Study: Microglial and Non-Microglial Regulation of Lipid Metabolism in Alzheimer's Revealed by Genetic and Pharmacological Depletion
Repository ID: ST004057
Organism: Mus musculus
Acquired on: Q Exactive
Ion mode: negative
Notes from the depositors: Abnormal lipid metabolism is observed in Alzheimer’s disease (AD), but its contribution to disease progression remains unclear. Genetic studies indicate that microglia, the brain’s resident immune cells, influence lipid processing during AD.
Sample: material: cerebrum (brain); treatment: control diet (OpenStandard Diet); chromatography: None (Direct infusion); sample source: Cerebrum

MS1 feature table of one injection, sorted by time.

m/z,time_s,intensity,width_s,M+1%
623.295,156,1.5e4,3,-
627.450,156,1.5e4,2,-
653.461,156,1.5e4,4,-
836.941,156,1.5e4,3,-
658.379,156,1.5e4,3,-
974.827,156,1.5e4,4,-
893.427,156,1.5e4,3,-
645.952,156,1.5e4,3,-
562.585,156,1.4e4,4,-
723.476,156,1.4e4,5,-
575.442,156,1.4e4,4,-
600.943,156,1.4e4,2,-
573.325,156,1.4e4,3,-
772.482,156,1.3e4,2,100
918.944,156,1.3e4,3,-
954.839,156,1.3e4,4,-
692.444,156,1.3e4,3,-
826.514,156,1.3e4,3,-
716.520,156,1.3e4,3,-
644.957,156,1.3e4,9,-
909.869,156,1.3e4,3,-
860.635,156,1.3e4,3,-
920.940,156,1.3e4,5,-
860.590,156,1.3e4,4,-
818.485,156,1.3e4,3,-
571.309,156,1.3e4,4,-
794.947,156,1.2e4,4,-
840.931,156,1.2e4,4,-
823.579,156,1.2e4,3,-
552.271,156,1.2e4,3,-
892.426,156,1.2e4,2,-
561.376,156,1.2e4,4,-
940.922,156,1.2e4,6,-
679.358,156,1.2e4,4,-
673.551,156,1.2e4,4,-
734.939,156,1.1e4,3,-
738.958,156,1.1e4,6,-
721.499,156,1.1e4,4,-
640.344,156,1.1e4,5,-
796.986,156,1.1e4,3,-
983.916,156,1.1e4,3,-
830.588,156,1.1e4,4,-
833.927,156,1.1e4,4,-
828.512,156,1.1e4,4,-
975.421,156,1.1e4,10,-
615.375,156,1.1e4,4,-
656.443,156,1.1e4,4,-
822.926,156,1.0e4,5,-
744.951,156,1.0e4,2,-
855.499,156,1.0e4,2,-
887.475,156,1.0e4,4,-
823.529,156,1.0e4,9,-
727.545,156,1.0e4,3,-
721.519,156,1.0e4,8,-
812.578,156,1.0e4,7,-
925.427,156,9.7e3,8,-
784.935,156,9.7e3,4,-
754.572,156,9.3e3,4,-
902.950,156,9.3e3,4,-
570.617,156,9.3e3,4,-
607.359,156,9.2e3,7,-
812.537,159,9.9e3,5,-
782.495,159,6.0e3,6,-
629.351,159,5.0e3,3,-
611.093,159,4.4e3,5,-
821.543,159,4.1e3,6,-
727.506,159,4.0e3,6,-
776.879,160,5.1e3,9,-
943.424,160,4.6e3,5,-
970.840,160,4.4e3,5,-
779.560,160,8.9e3,5,-
559.470,160,7.9e3,5,-
788.521,160,7.7e3,5,-
803.560,160,7.1e3,6,-
559.455,160,6.7e3,3,-
876.873,160,6.1e3,6,-
745.555,160,5.7e3,6,-
819.488,160,5.4e3,5,-
593.285,160,5.3e3,4,-
942.864,160,5.2e3,6,-
952.946,160,5.2e3,4,-
911.558,160,4.9e3,6,-
743.884,160,4.7e3,7,-
768.543,160,4.7e3,7,-
771.391,160,4.5e3,13,-
658.443,161,6.8e3,4,-
802.513,161,6.5e3,6,-
992.861,161,5.5e3,4,-
759.475,161,5.1e3,5,-
592.965,161,4.7e3,5,-
749.407,161,4.3e3,6,-
986.781,161,4.3e3,4,-
678.906,162,8.5e3,10,-
570.963,162,6.3e3,16,-
569.330,162,4.8e3,8,-
809.876,162,4.4e3,5,-
860.589,163,6.2e3,3,-
864.566,163,4.8e3,4,-
581.512,163,4.6e3,4,-
615.521,163,4.2e3,4,-
